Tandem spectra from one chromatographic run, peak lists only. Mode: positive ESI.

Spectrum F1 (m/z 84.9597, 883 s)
84.9595 100
77.7391 9
80.5603 5

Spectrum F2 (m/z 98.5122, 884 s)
87.0041 100
96.0100 80
77.9988 23
82.9971 15
97.0108 10
86.0059 5
88.0231 4
83.9973 3
83.0386 3
95.0115 2
79.9972 2
88.0037 2
86.1217 2
89.9630 2
88.9999 2
86.9402 2
87.0593 2
96.0955 1

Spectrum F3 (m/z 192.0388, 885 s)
128.9499 100
168.0454 77
192.0394 56
172.0285 44
123.9635 41
185.0585 39
146.9599 34
149.9576 34
157.0646 34
189.0492 32
180.0333 25
190.0654 24
129.0750 24
160.0186 23
169.0622 23
84.9646 22
131.9803 22
151.9675 21

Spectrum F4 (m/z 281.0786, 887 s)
281.0815 100
213.0559 12
206.8914 11
228.8659 10
222.0501 9
229.0852 9
129.0689 9
247.9111 9
259.9036 9
272.0866 9
279.1958 9
152.0303 9
211.8998 8
156.0051 8
244.9094 8
170.9749 8
204.8735 8
216.0282 7

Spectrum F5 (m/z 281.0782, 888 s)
281.0757 100
272.0584 31
200.8661 23
195.0556 22
259.8883 21
185.0589 20
278.9578 17
130.9676 15
140.0618 15
260.8884 15
229.0500 14
256.9574 14
198.0271 13
230.9054 13
248.9288 13
255.9422 13
189.0565 13
210.9124 13

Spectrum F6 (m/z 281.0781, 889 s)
281.0809 100
212.0789 31
259.8951 24
208.8803 23
229.0844 22
216.0252 20
218.8672 19
264.0554 17
241.8838 17
235.9560 16
272.0743 16
190.8722 15
214.0934 15
226.8917 14
195.8924 13
133.0269 13
137.0604 12
169.0687 12

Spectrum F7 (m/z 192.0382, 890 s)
128.9500 100
185.0559 83
192.0384 38
178.0567 35
167.9557 31
146.9596 29
128.0606 28
160.0208 25
151.0353 23
126.9553 19
171.0440 19
170.9548 18
159.0351 18
107.9505 18
164.9868 18
189.0631 17
171.0237 15
155.0878 15

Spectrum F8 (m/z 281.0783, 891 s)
281.0810 100
259.8935 30
185.0591 29
213.0550 27
272.0643 24
84.9587 23
182.0721 22
215.0825 22
229.8817 19
143.0820 18
184.8983 18
101.0610 17
214.0564 16
189.8925 16
208.8853 16
218.8624 16
257.0883 16
135.1178 15

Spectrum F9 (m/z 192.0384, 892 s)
192.0411 100
172.0280 70
128.9483 65
181.0292 54
146.9597 41
159.0285 41
171.0768 41
187.0671 39
189.0604 39
175.0396 38
160.0149 35
187.0375 34
150.9346 33
167.9676 31
107.9578 30
188.0372 29
83.9274 27
160.9588 27

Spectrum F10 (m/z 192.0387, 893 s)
128.9519 100
185.0590 79
172.0260 77
192.0398 71
159.0324 51
146.9625 44
123.9649 34
170.9773 24
105.9627 23
188.0479 21
129.0341 20
132.0338 20
166.0336 20
175.0393 20
189.0547 20
160.0130 19
190.0401 19
161.0356 19

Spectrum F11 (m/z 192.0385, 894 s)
128.9513 100
192.0380 83
185.0610 23
144.9624 20
189.0518 18
161.0405 17
158.0730 16
146.9640 16
158.0420 15
159.0379 15
105.9604 14
135.0457 14
123.9606 14
132.9643 12
172.0271 12
181.0247 12
141.0242 11
111.9869 11

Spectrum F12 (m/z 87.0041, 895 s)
86.0069 100
87.0039 35

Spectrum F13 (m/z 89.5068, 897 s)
87.0042 100
77.9991 29
81.9368 19
86.0063 15
88.0028 4
82.9956 4
81.9999 2
78.9981 2
76.9324 2
80.9452 2
87.0454 2
77.0034 1

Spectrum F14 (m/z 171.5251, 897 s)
150.0152 100
90.9023 84
131.9285 75
169.0047 75
148.9791 69
167.0254 68
130.0071 64
168.0421 63
128.9524 53
80.9935 47
113.9623 47
78.9968 42
84.9376 42
122.0184 39
155.9771 36
157.0301 36
146.0083 36
148.0356 36

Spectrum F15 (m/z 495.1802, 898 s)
265.0836 100
251.0684 38
267.0994 35
266.0875 15
213.0560 8
269.0796 7
268.1038 6
252.0714 6
285.1121 4
185.0623 3
384.1082 3
270.0836 2
253.0736 2
228.0773 2
253.0162 2
229.0844 2
243.0620 2
251.8064 2

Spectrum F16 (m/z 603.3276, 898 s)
345.2412 100
213.0556 21
349.1411 18
243.1721 18
228.0813 17
346.2445 12
125.0567 12
214.0584 11
281.0810 9
374.0157 9
386.1222 5
491.1472 5
380.1044 5
81.0299 4
243.0685 4
263.0634 4
186.0625 4
345.0486 4

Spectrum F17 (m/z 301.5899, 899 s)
213.0563 100
281.0652 75
231.1027 57
245.1189 53
281.8739 51
187.0404 48
229.0883 46
190.8728 43
272.0616 41
179.8804 38
277.9078 37
175.0419 33
185.0661 32
297.0726 30
259.0944 26
276.9002 26
299.1618 25
280.0583 24

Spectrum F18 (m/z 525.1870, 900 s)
265.0852 100
281.0784 51
267.0976 35
266.0885 20
282.0846 13
243.0672 12
299.0911 12
213.0537 5
300.0936 5
229.0883 4
155.0860 4
283.0815 4
281.1357 4
283.0416 3
248.0840 3
373.0050 3
244.0706 3
285.1134 3

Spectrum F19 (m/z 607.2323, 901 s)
349.1419 100
345.2484 23
346.2411 22
350.1487 21
213.0572 17
229.0857 13
243.0638 12
492.1451 10
125.0595 9
281.0768 9
379.1111 8
378.1011 7
272.0677 7
182.0726 7
347.2441 7
171.0813 7
491.1448 6
186.0615 6

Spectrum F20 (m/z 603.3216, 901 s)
345.2418 100
213.0533 47
349.1422 44
243.1713 21
125.0575 17
183.0986 16
346.2477 12
228.0781 10
229.0824 10
281.0786 10
81.0277 9
243.0643 8
386.2701 7
374.0055 7
386.1093 6
378.0373 5
267.0289 5
185.0574 5

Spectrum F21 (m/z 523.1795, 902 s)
265.0861 100
281.0829 43
267.1023 20
266.0918 15
213.0545 9
282.0889 7
258.0911 6
243.0721 5
409.1154 5
493.9643 5
159.0516 4
229.0921 4
141.0300 4
95.0492 4
260.0972 4
296.0528 4
439.3156 4
411.1301 3

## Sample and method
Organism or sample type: Citrus sinensis
MS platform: maXis 4G
Preparation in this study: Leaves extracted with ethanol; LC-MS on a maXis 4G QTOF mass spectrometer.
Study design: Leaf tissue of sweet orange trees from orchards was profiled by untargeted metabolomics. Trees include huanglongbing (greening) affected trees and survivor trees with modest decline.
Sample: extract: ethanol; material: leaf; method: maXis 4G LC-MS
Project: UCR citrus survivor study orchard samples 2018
